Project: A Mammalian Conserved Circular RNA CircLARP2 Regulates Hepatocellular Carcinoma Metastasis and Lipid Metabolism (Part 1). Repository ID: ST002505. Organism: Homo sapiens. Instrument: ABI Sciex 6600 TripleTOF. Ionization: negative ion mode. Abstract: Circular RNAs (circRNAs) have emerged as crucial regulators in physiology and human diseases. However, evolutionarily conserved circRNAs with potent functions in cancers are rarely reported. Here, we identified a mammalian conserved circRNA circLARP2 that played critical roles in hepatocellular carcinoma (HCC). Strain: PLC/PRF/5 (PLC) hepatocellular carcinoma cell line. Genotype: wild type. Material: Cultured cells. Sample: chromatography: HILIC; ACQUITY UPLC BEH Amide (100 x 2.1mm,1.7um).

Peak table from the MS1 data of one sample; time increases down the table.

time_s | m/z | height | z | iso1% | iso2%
200 | 312.087 | 1.5e3 | - | - | -
200 | 333.074 | 1.4e3 | - | - | -
200 | 812.548 | 1.4e3 | 1 | 73 | -
200 | 374.175 | 1.4e3 | - | - | -
200 | 188.092 | 1.3e3 | - | - | -
201 | 732.482 | 5.5e3 | 1 | 52 | 13
201 | 164.072 | 2.7e3 | - | - | -
201 | 277.152 | 1.9e3 | - | - | -
201 | 312.092 | 1.6e3 | - | - | -
201 | 746.497 | 1.1e3 | - | - | -
202 | 786.528 | 7.2e3 | 1 | 47 | -
202 | 339.095 | 1.8e3 | - | - | -
202 | 821.518 | 1.8e3 | 1 | 61 | -
202 | 298.071 | 1.5e3 | - | - | -
202 | 258.053 | 1.5e3 | - | - | -
202 | 130.088 | 1.1e3 | - | - | -
202 | 807.504 | 6.5e3 | 1 | 65 | 21
202 | 805.487 | 2.1e3 | - | - | -
202 | 158.121 | 1.8e3 | - | - | -
203 | 227.013 | 7.4e3 | 1 | 9 | -
203 | 135.895 | 1.5e3 | - | - | -
203 | 183.023 | 1.5e3 | - | - | -
203 | 425.139 | 1.4e3 | - | - | -
203 | 313.118 | 1.0e3 | - | - | -
203 | 341.094 | 1.0e3 | - | - | -
204 | 160.843 | 1.9e3 | - | - | -
204 | 186.112 | 1.4e3 | - | - | -
205 | 350.116 | 2.0e3 | - | - | -
206 | 263.140 | 1.2e3 | - | - | -
206 | 477.272 | 1.1e3 | - | - | -
208 | 358.178 | 3.6e3 | - | - | -
208 | 371.047 | 1.8e3 | - | - | -
208 | 192.067 | 4.7e3 | - | - | -
208 | 74.024 | 1.4e3 | - | - | -
208 | 495.227 | 1.2e3 | - | - | -
209 | 201.103 | 4.2e3 | - | - | -
209 | 244.330 | 2.1e3 | - | - | -
209 | 116.051 | 1.1e3 | - | - | -
210 | 375.126 | 4.4e3 | 1 | 22 | -
210 | 303.051 | 4.0e3 | - | - | -
210 | 255.089 | 1.0e3 | - | - | -
210 | 375.131 | 4.4e3 | 1 | 22 | -
210 | 358.094 | 2.8e3 | - | - | -
210 | 174.045 | 2.7e3 | - | - | -
210 | 836.549 | 1.9e3 | - | - | -
211 | 295.078 | 2.4e3 | - | - | -
211 | 188.093 | 1.4e3 | - | - | -
212 | 183.078 | 5.2e3 | 1 | 11 | -
212 | 327.134 | 4.3e3 | - | - | -
212 | 295.073 | 2.1e3 | - | - | -
212 | 751.402 | 1.4e3 | - | - | -
212 | 139.086 | 1.2e3 | - | - | -
212 | 353.116 | 1.9e3 | 1 | 20 | -
213 | 217.064 | 6.7e3 | 1 | 11 | -
213 | 183.076 | 5.3e3 | 1 | 11 | -
214 | 243.171 | 5.2e3 | 1 | 15 | -
214 | 312.094 | 1.6e3 | - | - | -
214 | 574.321 | 1.0e3 | - | - | -
214 | 293.071 | 1.7e3 | 1 | 19 | -
214 | 135.032 | 1.7e3 | - | - | -
214 | 305.046 | 1.5e3 | - | - | -
214 | 350.117 | 1.4e3 | - | - | -
215 | 448.305 | 6.8e3 | - | - | -
215 | 432.240 | 2.8e3 | 1 | 25 | -
215 | 263.138 | 1.8e3 | - | - | -
216 | 344.114 | 7.6e3 | - | - | -
216 | 130.086 | 3.8e3 | - | - | -
216 | 560.276 | 3.0e3 | - | - | -
216 | 356.985 | 1.5e3 | - | - | -
216 | 173.104 | 1.3e3 | - | - | -
216 | 399.259 | 1.3e3 | - | - | -
216 | 344.164 | 1.1e3 | - | - | -
217 | 424.153 | 2.8e3 | - | - | -
217 | 366.146 | 1.2e3 | - | - | -
218 | 457.117 | 6.3e3 | 1 | 22 | -
218 | 406.228 | 1.2e3 | - | - | -
218 | 348.193 | 1.1e3 | - | - | -
219 | 561.138 | 4.8e3 | 1 | 36 | -
219 | 390.168 | 1.7e3 | - | - | -
219 | 355.120 | 1.5e3 | - | - | -
219 | 549.122 | 1.2e3 | - | - | -
219 | 463.213 | 1.2e3 | - | - | -
219 | 207.047 | 1.1e3 | - | - | -
219 | 330.481 | 1.0e3 | - | - | -
219 | 447.076 | 7.6e3 | 1 | 34 | 14
219 | 134.037 | 4.2e3 | - | - | -
219 | 475.067 | 2.6e3 | 1 | 31 | -
219 | 423.029 | 2.5e3 | - | - | -
219 | 285.023 | 2.4e3 | - | - | -
219 | 315.087 | 2.4e3 | - | - | -
219 | 595.111 | 2.0e3 | - | - | -
219 | 180.490 | 1.6e3 | - | - | -
219 | 142.972 | 1.5e3 | - | - | -
219 | 261.127 | 1.5e3 | - | - | -
219 | 367.083 | 1.4e3 | 1 | 31 | -
219 | 474.068 | 1.2e3 | - | - | -
220 | 328.224 | 4.4e3 | 1 | 23 | -
220 | 697.359 | 2.6e3 | 1 | 33 | -
220 | 193.978 | 1.4e3 | - | - | -
221 | 355.985 | 1.8e3 | - | - | -
221 | 542.317 | 1.8e3 | - | - | -
221 | 358.197 | 1.7e3 | - | - | -
221 | 515.997 | 1.4e3 | - | - | -
221 | 381.490 | 1.3e3 | - | - | -
221 | 144.046 | 1.2e3 | - | - | -
221 | 407.993 | 1.2e3 | - | - | -
221 | 144.870 | 4.6e3 | - | - | -
221 | 409.983 | 1.4e3 | - | - | -
221 | 248.980 | 1.1e3 | - | - | -
222 | 419.230 | 5.9e3 | 1 | 23 | -
222 | 449.204 | 2.1e3 | 1 | 35 | -
222 | 380.099 | 1.9e3 | - | - | -
222 | 600.226 | 1.9e3 | - | - | -
222 | 193.981 | 1.9e3 | - | - | -
222 | 354.988 | 1.8e3 | - | - | -
222 | 328.487 | 1.1e3 | - | - | -
222 | 411.983 | 1.1e3 | - | - | -
223 | 142.052 | 3.7e3 | - | - | -
223 | 148.044 | 3.3e3 | - | - | -
223 | 195.976 | 2.8e3 | - | - | -
223 | 356.980 | 2.4e3 | - | - | -
223 | 527.251 | 2.3e3 | - | - | -
223 | 303.979 | 2.1e3 | - | - | -
223 | 462.989 | 2.0e3 | - | - | -
223 | 409.988 | 1.9e3 | - | - | -
223 | 140.976 | 1.6e3 | - | - | -
223 | 464.985 | 1.5e3 | - | - | -
223 | 192.050 | 1.4e3 | - | - | -
223 | 490.485 | 1.0e3 | - | - | -
223 | 442.129 | 5.2e3 | 1 | 25 | -
223 | 263.104 | 3.6e3 | - | - | -
223 | 400.103 | 1.4e3 | - | - | -
223 | 284.164 | 1.2e3 | - | - | -
224 | 293.151 | 5.5e3 | - | - | -
224 | 194.048 | 5.3e3 | - | - | -
224 | 631.314 | 2.7e3 | - | - | -
224 | 251.301 | 2.6e3 | - | - | -
224 | 441.134 | 2.4e3 | - | - | -
224 | 302.115 | 2.0e3 | - | - | -
224 | 333.149 | 1.7e3 | - | - | -
224 | 513.169 | 1.6e3 | - | - | -
224 | 245.058 | 1.5e3 | - | - | -
224 | 305.983 | 1.4e3 | - | - | -
224 | 315.108 | 1.0e3 | - | - | -
225 | 275.104 | 9.3e3 | - | - | -
225 | 266.022 | 6.9e3 | - | - | -
225 | 279.134 | 4.9e3 | - | - | -
225 | 234.079 | 4.4e3 | - | - | -
225 | 356.059 | 4.2e3 | - | - | -
225 | 221.385 | 4.0e3 | - | - | -
225 | 314.207 | 3.0e3 | - | - | -
225 | 197.130 | 2.8e3 | - | - | -
225 | 210.015 | 2.7e3 | - | - | -
225 | 311.108 | 2.6e3 | - | - | -
225 | 157.062 | 2.6e3 | - | - | -
225 | 364.188 | 2.5e3 | - | - | -
225 | 291.100 | 2.4e3 | - | - | -
225 | 180.037 | 2.3e3 | - | - | -
225 | 248.077 | 2.1e3 | - | - | -
225 | 158.083 | 2.0e3 | - | - | -
225 | 564.301 | 2.0e3 | - | - | -
225 | 176.038 | 1.9e3 | - | - | -
225 | 146.046 | 1.8e3 | - | - | -
225 | 439.121 | 1.7e3 | - | - | -
225 | 600.360 | 1.5e3 | - | - | -
225 | 340.220 | 1.3e3 | - | - | -
225 | 136.076 | 1.1e3 | - | - | -
225 | 344.063 | 7.1e3 | 1 | 31 | -
225 | 242.122 | 6.2e3 | - | - | -
225 | 293.115 | 6.1e3 | - | - | -
225 | 177.033 | 4.8e3 | - | - | -
225 | 385.247 | 4.6e3 | - | - | -
225 | 124.992 | 4.0e3 | - | - | -
225 | 300.039 | 4.0e3 | - | - | -
225 | 107.051 | 3.7e3 | - | - | -
225 | 261.090 | 3.5e3 | 1 | 25 | -
225 | 148.863 | 3.2e3 | - | - | -
225 | 196.027 | 3.1e3 | - | - | -
225 | 266.087 | 3.1e3 | - | - | -
225 | 345.058 | 2.9e3 | - | - | -
225 | 270.056 | 2.8e3 | - | - | -
225 | 404.027 | 2.3e3 | - | - | -
225 | 79.958 | 2.2e3 | - | - | -
225 | 225.082 | 2.0e3 | - | - | -
225 | 298.073 | 1.5e3 | - | - | -
225 | 258.055 | 1.4e3 | - | - | -
225 | 100.004 | 1.4e3 | - | - | -
225 | 334.179 | 1.3e3 | - | - | -
225 | 432.199 | 1.2e3 | - | - | -
225 | 567.346 | 1.2e3 | - | - | -
225 | 369.222 | 1.1e3 | - | - | -
226 | 273.144 | 8.2e3 | - | - | -
226 | 130.889 | 7.7e3 | - | - | -
226 | 258.921 | 7.4e3 | - | - | -
226 | 128.892 | 6.7e3 | - | - | -
226 | 269.055 | 6.6e3 | - | - | -
226 | 255.035 | 6.5e3 | - | - | -
226 | 233.078 | 6.1e3 | - | - | -
226 | 325.105 | 5.5e3 | - | - | -
226 | 146.866 | 5.4e3 | - | - | -
226 | 94.925 | 4.5e3 | - | - | -
226 | 286.174 | 3.5e3 | - | - | -
226 | 132.886 | 3.4e3 | - | - | -
226 | 277.083 | 3.4e3 | - | - | -
226 | 357.106 | 3.3e3 | - | - | -
226 | 346.142 | 2.7e3 | - | - | -
226 | 219.012 | 2.7e3 | - | - | -
226 | 271.050 | 2.5e3 | - | - | -
226 | 405.211 | 2.5e3 | - | - | -
226 | 217.061 | 2.4e3 | - | - | -
226 | 153.069 | 2.4e3 | - | - | -
226 | 341.103 | 2.3e3 | - | - | -
226 | 199.070 | 2.0e3 | - | - | -
226 | 78.959 | 1.9e3 | - | - | -
226 | 167.045 | 1.8e3 | - | - | -
226 | 243.040 | 1.8e3 | - | - | -
226 | 195.115 | 1.6e3 | - | - | -
226 | 429.231 | 1.6e3 | - | - | -
226 | 261.051 | 1.5e3 | - | - | -
226 | 131.889 | 1.4e3 | - | - | -
226 | 213.089 | 1.3e3 | - | - | -
226 | 284.774 | 1.1e3 | - | - | -
227 | 343.128 | 4.4e3 | - | - | -
227 | 358.093 | 3.3e3 | - | - | -
227 | 298.066 | 2.1e3 | - | - | -
227 | 195.033 | 2.1e3 | - | - | -
227 | 390.163 | 2.0e3 | - | - | -
227 | 166.835 | 1.7e3 | - | - | -
227 | 321.062 | 1.6e3 | - | - | -
227 | 261.057 | 1.5e3 | - | - | -
227 | 159.845 | 1.5e3 | - | - | -
227 | 194.906 | 1.5e3 | - | - | -
227 | 214.108 | 1.2e3 | - | - | -
227 | 477.248 | 1.1e3 | - | - | -
227 | 350.170 | 1.1e3 | - | - | -
227 | 327.096 | 1.0e3 | - | - | -
227 | 188.093 | 5.8e3 | - | - | -
227 | 116.929 | 4.7e3 | - | - | -
227 | 141.016 | 2.9e3 | - | - | -
227 | 99.925 | 2.7e3 | 1 | 15 | -
227 | 568.333 | 2.2e3 | - | - | -
227 | 121.028 | 2.1e3 | - | - | -
227 | 161.841 | 1.9e3 | - | - | -
227 | 155.910 | 1.7e3 | - | - | -
227 | 137.891 | 1.4e3 | - | - | -
227 | 232.066 | 1.3e3 | - | - | -
228 | 135.894 | 4.0e3 | - | - | -
228 | 134.046 | 1.2e3 | - | - | -
228 | 353.056 | 1.1e3 | - | - | -
229 | 279.067 | 3.1e3 | - | - | -
229 | 217.006 | 2.6e3 | - | - | -
229 | 257.045 | 1.3e3 | - | - | -
230 | 199.804 | 8.7e3 | - | - | -
230 | 201.802 | 1.9e3 | - | - | -
230 | 201.037 | 6.4e3 | 1 | 12 | 9
230 | 132.012 | 1.5e3 | - | - | -
230 | 155.952 | 1.2e3 | - | - | -
231 | 221.012 | 9.7e3 | - | - | -
231 | 397.073 | 3.4e3 | - | - | -
231 | 87.008 | 2.6e3 | - | - | -
231 | 88.752 | 2.5e3 | - | - | -
231 | 243.964 | 1.9e3 | - | - | -
231 | 225.009 | 1.5e3 | - | - | -
231 | 155.865 | 1.4e3 | 1 | 18 | -
232 | 111.056 | 4.6e3 | 1 | 10 | -
232 | 115.021 | 3.7e3 | - | - | -
232 | 331.095 | 2.2e3 | - | - | -
232 | 288.958 | 1.4e3 | - | - | -
232 | 430.129 | 1.2e3 | - | - | -
232 | 193.818 | 1.1e3 | - | - | -
232 | 344.184 | 1.0e3 | - | - | -
232 | 114.025 | 1.0e3 | - | - | -
232 | 396.074 | 1.0e3 | - | - | -
232 | 246.992 | 9.1e3 | - | - | -
232 | 233.080 | 5.9e3 | - | - | -
232 | 568.266 | 2.9e3 | 1 | 45 | -
232 | 417.026 | 2.7e3 | - | - | -
232 | 71.014 | 2.6e3 | - | - | -
232 | 74.025 | 2.1e3 | - | - | -
232 | 186.464 | 2.0e3 | - | - | -
232 | 459.015 | 1.8e3 | - | - | -
232 | 301.049 | 1.7e3 | - | - | -
232 | 379.073 | 1.6e3 | - | - | -
232 | 99.055 | 1.4e3 | - | - | -
232 | 330.101 | 1.3e3 | - | - | -
233 | 269.053 | 6.0e3 | 1 | 12 | 35
233 | 367.032 | 5.6e3 | - | - | -
233 | 274.014 | 4.8e3 | - | - | -
233 | 819.465 | 4.5e3 | 1 | 53 | 30
233 | 423.119 | 3.0e3 | - | - | -
233 | 138.019 | 1.6e3 | - | - | -
233 | 313.900 | 1.1e3 | - | - | -
234 | 619.287 | 3.1e3 | - | - | -
234 | 157.123 | 2.7e3 | - | - | -
234 | 333.007 | 2.6e3 | - | - | -
234 | 200.023 | 1.3e3 | - | - | -
234 | 808.453 | 2.0e3 | 1 | 39 | -
234 | 132.010 | 1.4e3 | - | - | -
234 | 245.083 | 1.3e3 | - | - | -
235 | 599.320 | 6.4e3 | 1 | 31 | -
235 | 544.260 | 1.5e3 | - | - | -
235 | 255.037 | 1.2e3 | - | - | -
235 | 147.066 | 1.1e3 | - | - | -
236 | 151.061 | 6.6e3 | 1 | 8 | -
236 | 136.891 | 5.2e3 | - | - | -
236 | 250.081 | 3.9e3 | 1 | 25 | 29
236 | 385.207 | 1.7e3 | - | - | -
236 | 311.116 | 1.6e3 | - | - | -
236 | 277.081 | 5.1e3 | - | - | -
236 | 181.049 | 3.7e3 | - | - | -
236 | 243.061 | 2.5e3 | - | - | -
236 | 651.350 | 1.5e3 | - | - | -
236 | 237.023 | 1.4e3 | - | - | -
236 | 353.048 | 1.4e3 | - | - | -
237 | 144.102 | 2.1e3 | - | - | -
237 | 217.051 | 1.6e3 | - | - | -
237 | 255.821 | 1.4e3 | - | - | -
237 | 221.093 | 1.0e3 | - | - | -
237 | 520.264 | 1.0e3 | - | - | -
238 | 202.072 | 3.4e3 | - | - | -
238 | 270.976 | 1.9e3 | - | - | -
238 | 254.088 | 5.6e3 | 1 | 12 | -
238 | 330.164 | 1.8e3 | 1 | 20 | -
238 | 180.053 | 1.7e3 | - | - | -
238 | 312.048 | 1.5e3 | 1 | 17 | 28
239 | 625.333 | 2.9e3 | 1 | 34 | -
239 | 200.060 | 1.6e3 | - | - | -
239 | 643.291 | 1.4e3 | - | - | -
239 | 300.194 | 1.2e3 | - | - | -
239 | 155.082 | 1.0e3 | - | - | -
240 | 201.056 | 5.7e3 | - | - | -
240 | 215.104 | 4.9e3 | - | - | -
240 | 494.250 | 3.0e3 | - | - | -
240 | 103.039 | 2.5e3 | - | - | -
240 | 73.029 | 1.9e3 | - | - | -
240 | 189.039 | 6.6e3 | - | - | -
240 | 221.066 | 3.8e3 | - | - | -
240 | 165.019 | 2.8e3 | 1 | 15 | -
240 | 188.092 | 2.0e3 | - | - | -
240 | 294.038 | 1.9e3 | - | - | -
240 | 609.306 | 1.8e3 | 1 | 31 | -
240 | 611.317 | 1.4e3 | 1 | 36 | -
240 | 291.101 | 1.4e3 | 1 | 26 | -
240 | 129.021 | 1.3e3 | - | - | -
240 | 160.040 | 1.2e3 | - | - | -
240 | 613.335 | 1.1e3 | 1 | 32 | -
241 | 192.054 | 5.8e3 | 1 | 12 | -
241 | 526.163 | 3.7e3 | 1 | 28 | -
241 | 91.023 | 3.6e3 | - | - | -
241 | 121.029 | 3.3e3 | 1 | 14 | -
241 | 657.281 | 1.7e3 | - | - | -
241 | 278.023 | 1.3e3 | - | - | -
241 | 607.288 | 1.0e3 | - | - | -
241 | 176.039 | 1.0e3 | - | - | -
242 | 227.104 | 6.3e3 | - | - | -
242 | 185.056 | 4.1e3 | - | - | -
243 | 231.045 | 3.7e3 | 1 | 13 | -
243 | 595.291 | 2.9e3 | 1 | 31 | -
243 | 564.299 | 2.7e3 | 1 | 30 | -
243 | 585.305 | 1.6e3 | - | - | -
243 | 197.056 | 1.5e3 | - | - | -
243 | 248.975 | 1.5e3 | - | - | -
243 | 339.107 | 1.2e3 | 1 | 18 | -
243 | 215.032 | 3.8e3 | - | - | -
243 | 258.058 | 1.8e3 | - | - | -
243 | 171.137 | 1.7e3 | - | - | -
243 | 248.971 | 1.4e3 | - | - | -
244 | 408.130 | 1.1e3 | - | - | -
245 | 269.085 | 5.7e3 | - | - | -
245 | 300.089 | 1.9e3 | - | - | -
245 | 259.999 | 1.4e3 | - | - | -
245 | 132.012 | 1.2e3 | - | - | -
245 | 571.286 | 8.2e3 | 1 | 29 | -
245 | 141.017 | 4.9e3 | 1 | 6 | -
245 | 231.134 | 1.7e3 | - | - | -
247 | 276.082 | 3.7e3 | - | - | -
247 | 258.054 | 1.9e3 | - | - | -
247 | 335.044 | 1.8e3 | - | - | -
247 | 353.101 | 1.2e3 | - | - | -
247 | 773.180 | 6.5e3 | - | - | -
247 | 238.003 | 5.4e3 | - | - | -
247 | 256.059 | 5.2e3 | - | - | -
247 | 570.141 | 5.2e3 | 1 | 30 | 17
247 | 609.159 | 4.6e3 | - | - | -
247 | 635.346 | 3.4e3 | 1 | 26 | -
247 | 976.209 | 1.4e3 | - | - | -
248 | 668.117 | 6.8e3 | - | - | -
248 | 103.054 | 5.3e3 | - | - | -
248 | 202.072 | 5.1e3 | - | - | -
248 | 707.133 | 4.3e3 | 1 | 47 | -
248 | 331.070 | 3.8e3 | - | - | -
248 | 72.008 | 3.3e3 | - | - | -
248 | 871.154 | 2.1e3 | - | - | -
248 | 365.957 | 1.9e3 | - | - | -
248 | 304.057 | 1.3e3 | - | - | -
249 | 445.126 | 8.1e3 | - | - | -
249 | 159.092 | 6.3e3 | 1 | 12 | -
249 | 142.051 | 5.7e3 | - | - | -
249 | 246.074 | 5.5e3 | 1 | 19 | -
249 | 445.071 | 5.4e3 | - | - | -
